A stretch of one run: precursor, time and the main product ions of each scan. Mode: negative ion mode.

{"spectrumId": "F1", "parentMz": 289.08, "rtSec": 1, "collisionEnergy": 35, "mz": [114.36, 115.13, 158.20, 164.42, 182.40, 184.31, 192.14, 204.31, 206.51, 214.56, 216.34, 220.35, 224.38, 226.39, 228.29, 232.24, 234.25, 240.22, 242.51, 244.31, 248.27, 268.37], "RelativeIntensity": [12, 5, 5, 24, 11, 18, 4, 13, 4, 5, 13, 14, 11, 4, 16, 100, 51, 10, 8, 12, 44, 29]}

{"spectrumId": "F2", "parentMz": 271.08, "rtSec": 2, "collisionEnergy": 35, "mz": [128.16, 142.14, 146.37, 154.18, 154.50, 158.44, 162.71, 164.64, 166.20, 166.99, 180.50, 182.36, 186.31, 204.50, 206.28, 210.26, 222.42, 224.26, 226.31, 230.34, 242.34, 250.58], "RelativeIntensity": [17, 23, 18, 11, 17, 16, 24, 22, 11, 16, 25, 11, 29, 40, 57, 100, 21, 13, 43, 52, 30, 64]}

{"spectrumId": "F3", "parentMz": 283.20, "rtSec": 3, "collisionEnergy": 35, "mz": [112.35, 138.34, 148.15, 158.19, 170.45, 174.43, 175.06, 176.53, 178.19, 180.39, 186.21, 194.31, 198.37, 214.25, 216.37, 218.56, 222.39, 234.37, 242.48, 254.29, 262.39, 264.43], "RelativeIntensity": [23, 21, 7, 12, 20, 18, 4, 18, 49, 15, 6, 22, 40, 28, 73, 18, 62, 32, 78, 21, 100, 22]}

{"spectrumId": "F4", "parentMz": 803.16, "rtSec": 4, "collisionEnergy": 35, "mz": [297.67, 304.20, 332.37, 342.39, 348.18, 358.52, 364.62, 400.19, 412.38, 470.58, 474.65, 481.92, 494.33, 512.28, 530.53, 552.46, 556.65, 572.54, 578.51, 658.59, 678.77, 782.68], "RelativeIntensity": [52, 36, 62, 34, 32, 64, 32, 34, 32, 32, 90, 56, 92, 42, 72, 54, 100, 34, 54, 60, 56, 34]}

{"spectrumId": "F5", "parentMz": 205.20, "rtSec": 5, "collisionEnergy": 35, "mz": [116.38, 120.22, 121.68, 140.28, 158.16, 160.33, 161.13, 164.26, 176.44, 184.21, 205.47], "RelativeIntensity": [28, 48, 31, 14, 24, 12, 5, 100, 9, 83, 16]}

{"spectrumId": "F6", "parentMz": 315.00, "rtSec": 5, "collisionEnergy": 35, "mz": [111.99, 146.29, 152.12, 164.41, 166.29, 186.34, 188.57, 190.30, 198.48, 202.51, 210.29, 212.16, 230.12, 234.44, 242.28, 254.54, 266.22, 268.50, 270.63, 274.40, 294.48, 296.30], "RelativeIntensity": [16, 30, 16, 28, 35, 34, 28, 53, 55, 76, 100, 35, 21, 66, 22, 36, 45, 45, 26, 67, 89, 80]}

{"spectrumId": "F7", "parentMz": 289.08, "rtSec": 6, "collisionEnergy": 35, "mz": [114.35, 156.42, 164.04, 182.22, 184.44, 186.22, 203.79, 204.24, 206.28, 208.49, 214.45, 216.38, 224.40, 225.48, 228.30, 232.29, 233.09, 234.39, 248.55, 268.21, 268.80, 289.43], "RelativeIntensity": [20, 14, 12, 3, 20, 6, 5, 10, 8, 5, 11, 18, 11, 7, 10, 100, 25, 50, 7, 19, 12, 21]}

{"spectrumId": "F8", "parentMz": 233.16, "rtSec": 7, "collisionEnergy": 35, "mz": [132.14, 133.95, 152.06, 186.48, 188.41, 192.18, 196.44, 212.19, 214.35, 233.32], "RelativeIntensity": [2, 4, 12, 19, 6, 2, 7, 5, 100, 11]}

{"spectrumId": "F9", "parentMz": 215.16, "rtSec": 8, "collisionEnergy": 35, "mz": [154.41, 155.33, 156.37, 194.29], "RelativeIntensity": [18, 23, 100, 12]}

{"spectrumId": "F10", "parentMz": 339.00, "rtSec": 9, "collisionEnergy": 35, "mz": [110.43, 162.47, 170.12, 186.49, 194.60, 210.15, 214.38, 232.28, 234.39, 254.45, 258.38, 260.28, 274.18, 278.43, 290.20, 298.39, 299.62, 302.36, 310.51, 318.41, 320.17, 320.65], "RelativeIntensity": [19, 100, 15, 41, 13, 23, 13, 10, 11, 30, 54, 15, 10, 34, 11, 67, 11, 14, 10, 90, 26, 21]}

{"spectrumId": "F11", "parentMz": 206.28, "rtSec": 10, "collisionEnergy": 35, "mz": [105.24, 118.11, 121.41, 125.42, 136.80, 146.52, 161.29, 162.30, 163.46, 165.29, 166.12, 175.49, 177.30, 178.31, 178.76, 185.53, 186.27, 206.19], "RelativeIntensity": [4, 29, 6, 2, 5, 5, 18, 67, 4, 6, 11, 2, 2, 7, 4, 15, 3, 100]}

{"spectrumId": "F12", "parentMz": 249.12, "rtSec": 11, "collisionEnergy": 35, "mz": [116.14, 188.42, 202.63, 204.58, 208.40, 228.40, 228.79, 249.36], "RelativeIntensity": [100, 23, 73, 45, 45, 41, 82, 73]}

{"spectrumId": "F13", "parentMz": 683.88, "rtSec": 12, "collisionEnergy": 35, "mz": [304.38, 308.40, 314.40, 316.45, 318.29, 324.09, 343.68, 344.57, 360.43, 395.53, 409.40, 410.69, 431.27, 434.40, 435.53, 475.36, 479.50, 499.60, 507.16, 637.20, 663.63, 683.64], "RelativeIntensity": [21, 54, 21, 34, 43, 36, 32, 16, 18, 68, 20, 18, 29, 38, 21, 25, 38, 25, 52, 16, 36, 100]}

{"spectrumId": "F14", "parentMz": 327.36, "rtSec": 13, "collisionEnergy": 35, "mz": [153.25, 154.47, 156.82, 172.54, 178.32, 190.39, 198.40, 214.40, 218.42, 222.77, 238.58, 239.25, 242.48, 262.20, 266.50, 278.30, 280.66, 286.31, 287.30, 306.35, 308.47, 327.51], "RelativeIntensity": [25, 18, 25, 16, 20, 14, 22, 21, 15, 14, 20, 31, 82, 25, 21, 16, 23, 40, 13, 100, 64, 35]}

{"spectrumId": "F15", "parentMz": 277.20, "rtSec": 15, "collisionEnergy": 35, "mz": [102.02, 108.26, 132.12, 136.35, 146.17, 152.19, 164.26, 172.44, 178.09, 188.55, 192.27, 194.36, 196.34, 212.30, 213.44, 216.32, 232.28, 232.66, 236.33, 248.53, 256.35, 258.26], "RelativeIntensity": [6, 21, 8, 13, 19, 11, 7, 11, 11, 20, 100, 8, 6, 37, 16, 21, 3, 8, 12, 14, 47, 32]}

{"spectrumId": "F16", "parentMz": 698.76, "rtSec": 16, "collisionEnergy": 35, "mz": [354.72, 364.30, 366.32, 374.38, 386.16, 400.55, 404.04, 426.60, 428.45, 434.42, 450.47, 466.47, 470.63, 472.80, 474.55, 506.43, 514.46, 538.44, 578.60, 638.44, 678.65, 698.74], "RelativeIntensity": [55, 32, 45, 71, 32, 42, 47, 32, 39, 71, 55, 61, 42, 63, 53, 58, 61, 39, 37, 100, 63, 100]}

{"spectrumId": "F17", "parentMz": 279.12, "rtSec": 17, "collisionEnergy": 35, "mz": [115.90, 134.40, 140.28, 150.17, 154.26, 174.15, 181.10, 184.74, 194.29, 194.75, 198.18, 210.15, 214.54, 217.93, 218.51, 230.45, 232.26, 234.49, 238.20, 258.46, 260.40, 279.22], "RelativeIntensity": [10, 8, 10, 6, 8, 5, 3, 4, 16, 11, 1, 5, 31, 4, 12, 28, 100, 18, 14, 57, 13, 16]}

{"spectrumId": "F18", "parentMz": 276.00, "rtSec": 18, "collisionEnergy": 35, "mz": [119.19, 131.94, 141.02, 156.10, 162.03, 167.79, 171.38, 187.56, 189.24, 191.37, 192.18, 211.29, 215.38, 217.44, 227.28, 235.29, 255.44, 257.34], "RelativeIntensity": [9, 12, 12, 15, 18, 24, 100, 24, 53, 9, 6, 53, 38, 53, 47, 41, 68, 24]}

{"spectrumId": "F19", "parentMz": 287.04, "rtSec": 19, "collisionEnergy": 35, "mz": [112.24, 116.42, 132.32, 149.52, 156.50, 178.50, 182.09, 202.18, 202.95, 206.30, 214.47, 216.34, 226.91, 232.28, 233.50, 240.33, 243.19, 246.53, 257.91, 266.26], "RelativeIntensity": [16, 8, 29, 1, 1, 5, 2, 8, 4, 5, 11, 1, 2, 100, 4, 6, 2, 3, 3, 31]}

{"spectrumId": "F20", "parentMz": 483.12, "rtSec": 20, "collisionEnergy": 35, "mz": [298.33, 300.41, 302.50, 308.33, 308.97, 314.62, 316.43, 318.37, 320.62, 336.32, 338.45, 344.29, 358.55, 374.41, 376.42, 378.50, 396.45, 402.38, 418.29, 422.38, 442.34, 462.45], "RelativeIntensity": [40, 17, 33, 30, 25, 37, 27, 100, 20, 18, 66, 26, 75, 25, 21, 53, 32, 52, 18, 71, 45, 34]}

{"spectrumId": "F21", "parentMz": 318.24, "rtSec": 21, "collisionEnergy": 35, "mz": [100.08, 116.42, 144.29, 182.21, 185.19, 191.49, 258.48, 264.54, 318.19], "RelativeIntensity": [9, 3, 100, 8, 5, 2, 10, 1, 24]}

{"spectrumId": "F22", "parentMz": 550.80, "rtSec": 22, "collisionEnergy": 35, "mz": [316.21, 318.42, 322.51, 338.65, 342.45, 344.46, 346.39, 350.55, 352.41, 353.21, 354.35, 364.21, 366.51, 372.43, 380.58, 386.30, 410.36, 446.32, 450.40, 530.64, 532.52, 550.43], "RelativeIntensity": [25, 19, 15, 29, 18, 23, 66, 19, 14, 15, 14, 23, 30, 29, 20, 18, 56, 18, 34, 56, 39, 100]}

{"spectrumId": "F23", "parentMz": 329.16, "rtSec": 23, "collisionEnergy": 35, "mz": [112.40, 132.40, 182.04, 192.39, 194.37, 204.67, 220.22, 222.31, 238.25, 240.36, 242.24, 244.30, 248.39, 257.95, 260.57, 264.57, 268.60, 274.59, 280.30, 282.55, 288.42, 308.36], "RelativeIntensity": [18, 22, 8, 13, 14, 16, 9, 24, 7, 25, 14, 22, 12, 7, 14, 19, 19, 14, 7, 12, 41, 100]}

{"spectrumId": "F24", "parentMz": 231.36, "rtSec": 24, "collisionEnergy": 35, "mz": [116.08, 124.24, 126.06, 129.30, 130.02, 140.31, 141.31, 142.31, 143.22, 146.34, 157.18, 170.27, 182.05, 182.60, 184.18, 185.52, 186.32, 187.34, 190.59, 210.42, 211.43, 231.25], "RelativeIntensity": [33, 30, 15, 42, 16, 23, 9, 36, 18, 29, 20, 34, 10, 10, 25, 42, 10, 13, 16, 100, 13, 33]}

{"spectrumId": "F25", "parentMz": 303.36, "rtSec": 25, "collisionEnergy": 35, "mz": [132.34, 154.21, 162.26, 166.18, 174.52, 178.41, 196.34, 197.20, 198.23, 214.30, 216.49, 218.45, 222.14, 238.51, 242.53, 254.43, 256.35, 258.50, 262.19, 282.35, 283.29, 303.45], "RelativeIntensity": [20, 76, 16, 30, 16, 28, 100, 25, 57, 15, 57, 22, 17, 61, 47, 22, 49, 18, 64, 91, 13, 42]}

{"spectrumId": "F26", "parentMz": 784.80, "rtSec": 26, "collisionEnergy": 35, "mz": [300.42, 314.60, 332.54, 342.36, 356.59, 382.43, 390.60, 396.62, 402.43, 422.39, 426.41, 482.35, 500.40, 524.57, 528.40, 540.47, 554.62, 560.56, 600.60, 744.72, 764.76, 784.64], "RelativeIntensity": [32, 55, 50, 32, 28, 67, 36, 41, 32, 33, 59, 49, 28, 26, 26, 71, 32, 66, 39, 34, 37, 100]}

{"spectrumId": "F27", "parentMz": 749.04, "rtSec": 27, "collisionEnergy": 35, "mz": [327.41, 336.21, 348.47, 384.36, 392.58, 394.33, 406.46, 418.21, 434.52, 454.42, 466.48, 484.55, 504.36, 506.53, 520.50, 524.32, 544.63, 564.51, 688.68, 728.81, 730.69, 748.74], "RelativeIntensity": [26, 38, 33, 42, 27, 26, 47, 77, 46, 27, 40, 55, 37, 33, 40, 39, 50, 27, 46, 33, 40, 100]}

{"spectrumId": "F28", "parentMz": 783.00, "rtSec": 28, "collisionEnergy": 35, "mz": [304.56, 308.49, 310.68, 338.40, 346.40, 374.52, 426.35, 430.26, 450.24, 474.25, 488.51, 518.74, 544.49, 558.56, 578.73, 636.48, 682.69, 702.45, 742.77, 762.64, 764.74, 782.70], "RelativeIntensity": [39, 41, 56, 35, 33, 61, 35, 44, 37, 37, 80, 96, 52, 72, 65, 39, 54, 44, 61, 43, 37, 100]}

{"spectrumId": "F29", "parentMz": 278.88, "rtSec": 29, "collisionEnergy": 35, "mz": [110.40, 130.07, 150.16, 156.72, 166.34, 170.45, 174.49, 180.36, 186.24, 190.43, 192.39, 194.28, 194.85, 210.34, 214.27, 218.70, 230.42, 232.33, 234.29, 238.32, 250.30, 258.47], "RelativeIntensity": [4, 7, 3, 4, 6, 9, 4, 8, 4, 4, 7, 11, 3, 7, 10, 7, 6, 100, 5, 30, 8, 24]}

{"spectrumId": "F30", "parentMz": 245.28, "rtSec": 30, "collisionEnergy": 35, "mz": [112.30, 112.62, 120.36, 138.57, 152.16, 156.36, 156.75, 160.07, 176.27, 178.64, 180.26, 184.09, 198.44, 200.38, 204.32, 205.42, 215.99, 216.47, 217.20, 224.23, 224.86, 229.37], "RelativeIntensity": [6, 18, 9, 10, 17, 14, 18, 19, 31, 27, 100, 28, 17, 11, 86, 32, 30, 61, 9, 35, 9, 8]}

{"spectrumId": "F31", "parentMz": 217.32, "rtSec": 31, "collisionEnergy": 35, "mz": [110.29, 112.45, 118.41, 122.11, 131.09, 132.30, 152.25, 154.53, 155.31, 156.21, 158.27, 159.96, 170.36, 171.42, 172.11, 176.51, 177.23, 188.69, 196.42, 198.23, 198.82], "RelativeIntensity": [6, 6, 6, 3, 2, 12, 13, 5, 9, 16, 4, 3, 9, 100, 23, 6, 5, 16, 16, 7, 4]}

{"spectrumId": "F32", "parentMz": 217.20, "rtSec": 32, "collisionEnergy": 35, "mz": [126.31, 128.16, 132.39, 146.50, 148.32, 152.40, 153.36, 154.50, 155.11, 156.24, 157.02, 166.46, 170.32, 171.37, 172.18, 176.45, 177.21, 188.36, 196.31, 198.26, 203.90, 217.19], "RelativeIntensity": [18, 34, 68, 11, 77, 96, 29, 35, 2, 53, 5, 22, 18, 19, 20, 50, 5, 21, 100, 23, 4, 60]}

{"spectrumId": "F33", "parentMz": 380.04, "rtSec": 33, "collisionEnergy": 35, "mz": [120.37, 137.33, 160.44, 162.39, 171.81, 185.59, 206.75, 227.55, 261.39, 293.52, 297.18, 299.49, 307.32, 309.74, 311.53, 315.18, 319.55, 333.52, 339.38, 343.32, 359.43, 361.42], "RelativeIntensity": [20, 6, 12, 22, 23, 6, 100, 9, 6, 7, 7, 23, 12, 6, 14, 16, 17, 10, 28, 6, 30, 12]}

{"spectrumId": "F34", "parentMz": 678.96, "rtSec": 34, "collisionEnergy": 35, "mz": [328.44, 334.38, 346.44, 358.55, 362.52, 374.27, 384.48, 414.37, 416.51, 434.27, 452.24, 454.42, 466.44, 474.42, 494.57, 514.49, 534.59, 538.62, 598.59, 638.63, 658.69, 678.61], "RelativeIntensity": [28, 37, 32, 47, 57, 34, 37, 36, 48, 89, 33, 91, 55, 70, 59, 63, 46, 31, 74, 43, 58, 100]}

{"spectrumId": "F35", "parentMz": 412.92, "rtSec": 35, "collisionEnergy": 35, "mz": [112.42, 134.13, 200.52, 244.65, 266.35, 288.15, 298.36, 300.20, 306.55, 308.51, 312.48, 313.15, 316.74, 322.75, 326.24, 328.35, 332.39, 352.33, 372.40, 384.42, 392.30, 394.33], "RelativeIntensity": [19, 13, 31, 71, 16, 13, 13, 13, 41, 72, 41, 24, 33, 14, 16, 53, 45, 46, 94, 20, 100, 82]}

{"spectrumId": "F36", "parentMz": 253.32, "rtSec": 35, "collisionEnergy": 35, "mz": [110.18, 124.37, 128.38, 134.21, 137.21, 144.46, 146.04, 148.13, 152.49, 155.37, 163.19, 164.05, 168.47, 188.22, 190.32, 192.41, 206.76, 208.51, 212.35, 232.51, 235.29, 253.21], "RelativeIntensity": [12, 6, 4, 10, 6, 26, 20, 10, 8, 61, 7, 6, 41, 17, 20, 18, 32, 7, 21, 100, 6, 57]}

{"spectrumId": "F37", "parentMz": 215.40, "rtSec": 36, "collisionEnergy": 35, "mz": [155.36, 156.41, 157.56], "RelativeIntensity": [37, 100, 23]}

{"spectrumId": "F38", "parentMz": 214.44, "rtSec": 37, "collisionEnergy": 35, "mz": [155.39, 156.39, 214.56], "RelativeIntensity": [100, 19, 20]}

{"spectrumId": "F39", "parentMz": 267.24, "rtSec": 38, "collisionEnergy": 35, "mz": [116.28, 140.33, 142.39, 162.37, 164.30, 169.12, 178.53, 182.39, 183.22, 184.30, 190.98, 199.20, 203.16, 206.38, 208.14, 216.40, 218.39, 226.29, 238.48, 246.38, 247.95, 267.55], "RelativeIntensity": [19, 13, 23, 46, 24, 6, 20, 28, 12, 19, 13, 9, 18, 53, 6, 36, 20, 88, 21, 100, 3, 14]}

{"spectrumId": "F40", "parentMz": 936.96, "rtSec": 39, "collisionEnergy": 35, "mz": [228.27, 300.29, 368.16, 377.79, 390.30, 400.42, 440.34, 466.17, 470.33, 504.38, 540.41, 558.54, 577.44, 581.61, 622.35, 732.65, 776.44, 918.88, 936.81], "RelativeIntensity": [12, 23, 31, 100, 69, 42, 8, 27, 27, 15, 23, 8, 81, 12, 12, 38, 19, 54, 12]}

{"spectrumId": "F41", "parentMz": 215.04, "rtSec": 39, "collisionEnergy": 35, "mz": [130.33, 154.37, 155.22, 156.34, 157.06], "RelativeIntensity": [12, 14, 20, 100, 14]}

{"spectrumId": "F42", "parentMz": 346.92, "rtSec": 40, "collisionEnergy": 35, "mz": [128.28, 146.13, 152.67, 182.21, 194.29, 196.31, 198.38, 210.71, 216.34, 222.27, 224.45, 240.38, 242.30, 248.49, 254.59, 262.29, 266.21, 292.33, 298.43, 302.47, 306.39, 326.45], "RelativeIntensity": [8, 7, 11, 6, 20, 25, 18, 20, 9, 14, 11, 11, 9, 8, 17, 16, 7, 25, 22, 24, 78, 100]}

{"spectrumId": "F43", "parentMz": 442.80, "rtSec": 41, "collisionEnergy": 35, "mz": [250.43, 270.55, 272.40, 278.30, 298.34, 300.44, 314.53, 316.45, 318.51, 338.39, 342.41, 352.34, 354.44, 356.48, 358.42, 362.42, 378.42, 382.48, 402.42, 422.42, 424.32, 442.44], "RelativeIntensity": [7, 10, 7, 8, 16, 11, 9, 14, 31, 18, 18, 44, 13, 9, 10, 31, 17, 43, 29, 39, 10, 100]}

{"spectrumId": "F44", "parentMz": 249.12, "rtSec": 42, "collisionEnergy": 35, "mz": [110.23, 118.14, 120.12, 148.10, 164.47, 178.20, 182.28, 200.16, 228.39], "RelativeIntensity": [29, 19, 57, 19, 57, 100, 19, 19, 90]}

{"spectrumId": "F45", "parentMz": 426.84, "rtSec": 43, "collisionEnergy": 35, "mz": [128.40, 282.30, 290.15, 298.13, 300.41, 302.49, 306.29, 316.46, 318.36, 322.41, 326.50, 338.48, 340.37, 342.46, 346.43, 354.14, 358.36, 366.42, 380.46, 386.45, 390.06, 406.40], "RelativeIntensity": [12, 17, 12, 25, 12, 54, 18, 24, 33, 40, 23, 23, 19, 51, 50, 14, 18, 65, 12, 42, 20, 100]}

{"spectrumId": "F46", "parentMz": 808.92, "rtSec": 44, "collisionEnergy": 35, "mz": [304.45, 306.57, 362.16, 366.45, 386.62, 390.64, 402.50, 404.52, 438.34, 456.36, 492.41, 496.92, 518.36, 544.53, 556.44, 576.53, 648.51, 664.51, 764.94, 768.63, 790.44, 808.89], "RelativeIntensity": [20, 70, 33, 28, 30, 26, 24, 39, 61, 30, 22, 22, 28, 35, 28, 22, 28, 44, 22, 31, 56, 100]}

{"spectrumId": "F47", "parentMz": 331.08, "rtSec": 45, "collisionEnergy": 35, "mz": [130.14, 151.93, 186.70, 192.16, 206.39, 216.22, 222.39, 226.39, 228.30, 234.46, 244.51, 246.47, 250.35, 270.36, 282.36, 286.49, 290.37, 294.26, 302.35, 310.44, 312.35, 328.98], "RelativeIntensity": [5, 8, 12, 5, 11, 75, 12, 19, 15, 70, 17, 17, 12, 27, 15, 14, 34, 5, 7, 100, 30, 6]}

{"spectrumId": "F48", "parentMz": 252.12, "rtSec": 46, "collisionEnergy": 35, "mz": [147.13, 150.28, 153.45, 160.32, 163.41, 177.67, 192.31, 194.55, 205.66, 207.61, 211.27, 213.48, 214.39, 231.02, 231.46], "RelativeIntensity": [7, 3, 3, 12, 4, 3, 3, 2, 8, 15, 7, 100, 8, 3, 10]}

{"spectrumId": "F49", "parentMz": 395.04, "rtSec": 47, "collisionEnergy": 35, "mz": [134.42, 146.40, 171.48, 205.96, 220.32, 224.26, 232.55, 250.41, 270.31, 274.44, 278.70, 288.56, 306.37, 310.28, 311.68, 314.37, 330.48, 334.33, 348.64, 354.39, 374.48, 376.35], "RelativeIntensity": [10, 10, 12, 12, 10, 30, 13, 24, 12, 15, 25, 14, 32, 20, 10, 25, 29, 100, 10, 62, 88, 42]}

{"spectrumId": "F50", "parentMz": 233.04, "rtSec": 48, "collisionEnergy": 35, "mz": [110.47, 132.24, 134.18, 150.09, 164.18, 186.46, 212.38, 214.26, 214.89, 233.35], "RelativeIntensity": [7, 7, 4, 3, 3, 6, 4, 100, 7, 11]}

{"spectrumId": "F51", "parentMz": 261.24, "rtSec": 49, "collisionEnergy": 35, "mz": [132.32, 136.30, 146.15, 153.79, 154.30, 155.22, 156.40, 164.47, 172.32, 196.38, 196.97, 200.29, 214.50, 215.64, 219.91, 220.41, 221.40, 232.29, 240.48], "RelativeIntensity": [1, 1, 4, 1, 7, 1, 10, 2, 1, 3, 2, 8, 100, 5, 1, 10, 3, 3, 6]}

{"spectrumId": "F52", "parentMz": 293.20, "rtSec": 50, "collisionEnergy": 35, "mz": [144.18, 146.28, 158.29, 166.37, 180.12, 188.49, 192.59, 200.28, 208.44, 220.52, 228.42, 230.54, 232.33, 235.34, 242.47, 244.26, 248.60, 252.22, 272.42, 274.32, 275.18, 293.26], "RelativeIntensity": [4, 3, 6, 6, 6, 5, 16, 3, 7, 16, 8, 6, 13, 18, 3, 9, 12, 15, 10, 100, 18, 5]}

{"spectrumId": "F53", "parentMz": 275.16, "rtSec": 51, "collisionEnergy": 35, "mz": [112.20, 120.06, 126.21, 162.38, 168.66, 170.41, 174.38, 188.37, 190.51, 194.27, 214.29, 226.20, 228.26, 230.49, 232.35, 234.25, 234.72, 246.36, 254.32, 256.22, 257.05, 275.33], "RelativeIntensity": [12, 4, 13, 20, 14, 25, 19, 18, 24, 22, 21, 28, 3, 33, 31, 5, 14, 14, 100, 8, 10, 6]}

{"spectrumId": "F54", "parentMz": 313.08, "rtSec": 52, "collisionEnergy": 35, "mz": [154.41, 160.46, 162.96, 164.37, 168.34, 180.24, 184.36, 188.60, 196.47, 208.40, 212.52, 228.53, 244.43, 248.03, 252.23, 264.50, 266.48, 272.23, 276.22, 292.43, 294.33, 297.27], "RelativeIntensity": [18, 29, 6, 15, 21, 24, 13, 30, 14, 43, 24, 45, 34, 6, 38, 11, 30, 80, 46, 100, 56, 10]}

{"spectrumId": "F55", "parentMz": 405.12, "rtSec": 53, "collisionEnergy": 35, "mz": [171.36, 185.54, 186.29, 222.60, 240.38, 254.26, 260.27, 280.42, 300.49, 302.32, 304.44, 316.41, 318.36, 320.36, 322.54, 324.45, 336.48, 344.47, 360.59, 364.48, 384.45, 386.42], "RelativeIntensity": [62, 79, 26, 19, 29, 35, 100, 59, 64, 36, 26, 19, 26, 67, 19, 56, 26, 48, 22, 56, 50, 49]}

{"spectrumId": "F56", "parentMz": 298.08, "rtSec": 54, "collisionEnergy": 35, "mz": [112.25, 124.13, 136.13, 153.38, 173.28, 175.29, 183.37, 194.52, 198.29, 217.44, 225.60, 229.51, 233.19, 235.78, 237.39, 249.06, 253.40, 257.18, 269.47, 277.40, 279.12, 280.19], "RelativeIntensity": [11, 11, 11, 11, 20, 8, 24, 11, 13, 68, 11, 17, 100, 18, 23, 19, 17, 23, 9, 20, 11, 24]}

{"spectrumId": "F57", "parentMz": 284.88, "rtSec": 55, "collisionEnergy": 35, "mz": [154.19, 156.34, 160.27, 176.61, 178.26, 180.39, 194.40, 196.34, 198.43, 200.36, 204.25, 216.36, 220.24, 222.55, 224.42, 238.35, 238.84, 240.16, 244.34, 256.29, 264.47, 266.30], "RelativeIntensity": [4, 15, 9, 19, 18, 40, 10, 42, 8, 32, 7, 19, 29, 19, 15, 30, 5, 20, 76, 8, 100, 20]}

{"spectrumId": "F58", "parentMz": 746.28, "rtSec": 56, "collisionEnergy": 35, "mz": [302.50, 308.35, 340.59, 351.36, 361.67, 372.59, 377.61, 378.45, 407.58, 408.81, 416.51, 417.53, 428.25, 433.32, 440.64, 442.40, 489.54, 493.83, 518.48, 530.40, 710.20, 725.65], "RelativeIntensity": [78, 49, 41, 43, 43, 57, 43, 51, 84, 70, 54, 68, 68, 81, 49, 43, 43, 100, 46, 46, 70, 84]}

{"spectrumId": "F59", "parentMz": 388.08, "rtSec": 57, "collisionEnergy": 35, "mz": [132.48, 170.26, 171.73, 174.60, 197.36, 214.41, 239.38, 241.11, 243.54, 245.20, 255.72, 263.26, 281.26, 303.35, 307.32, 319.47, 322.16, 323.34, 327.46, 341.56, 347.34, 367.35], "RelativeIntensity": [20, 25, 50, 15, 26, 37, 39, 15, 16, 18, 15, 23, 22, 39, 33, 24, 20, 29, 66, 16, 47, 100]}

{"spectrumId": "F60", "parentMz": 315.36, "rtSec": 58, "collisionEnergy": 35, "mz": [112.30, 144.23, 160.63, 162.32, 186.38, 204.60, 206.25, 212.22, 214.68, 226.19, 228.45, 230.21, 234.53, 250.71, 254.50, 254.99, 266.45, 268.43, 274.31, 294.50, 297.34, 315.56], "RelativeIntensity": [28, 53, 34, 42, 57, 26, 67, 33, 26, 30, 45, 30, 58, 66, 59, 33, 44, 100, 61, 86, 27, 97]}

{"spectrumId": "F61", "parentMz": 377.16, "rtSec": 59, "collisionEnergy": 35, "mz": [158.19, 202.48, 206.35, 208.48, 215.16, 232.39, 242.26, 252.28, 254.52, 268.13, 272.33, 292.52, 296.48, 298.39, 308.18, 312.58, 316.45, 328.29, 330.41, 336.37, 356.40, 358.44], "RelativeIntensity": [12, 5, 6, 9, 13, 10, 17, 10, 9, 12, 20, 24, 7, 6, 11, 13, 68, 18, 17, 51, 100, 16]}

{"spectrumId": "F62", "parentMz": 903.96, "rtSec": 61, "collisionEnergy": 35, "mz": [318.45, 429.73, 467.22, 554.42, 903.79], "RelativeIntensity": [16, 100, 11, 21, 53]}

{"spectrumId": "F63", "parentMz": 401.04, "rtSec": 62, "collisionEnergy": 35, "mz": [204.43, 220.49, 228.40, 248.29, 252.30, 255.99, 256.46, 296.94, 298.24, 300.36, 312.59, 314.49, 316.56, 320.44, 332.32, 336.55, 340.39, 342.31, 356.60, 360.34, 380.40, 382.39], "RelativeIntensity": [21, 17, 13, 19, 12, 21, 24, 14, 21, 32, 97, 20, 41, 94, 24, 21, 68, 16, 19, 75, 100, 45]}

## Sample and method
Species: Mus musculus
MS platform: ABI Sciex 5500 QTrap
Time: embryonic day 18.5
Genotype: Gpx4 knockout
Method: EMS with IDA, negative mode, C18
Material: embryonic eye lens
This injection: sample source: Eye lens tissue; chromatography: Reversed phase; Thermo Accucore C18 (100 x 4.6mm, 2um)
Title: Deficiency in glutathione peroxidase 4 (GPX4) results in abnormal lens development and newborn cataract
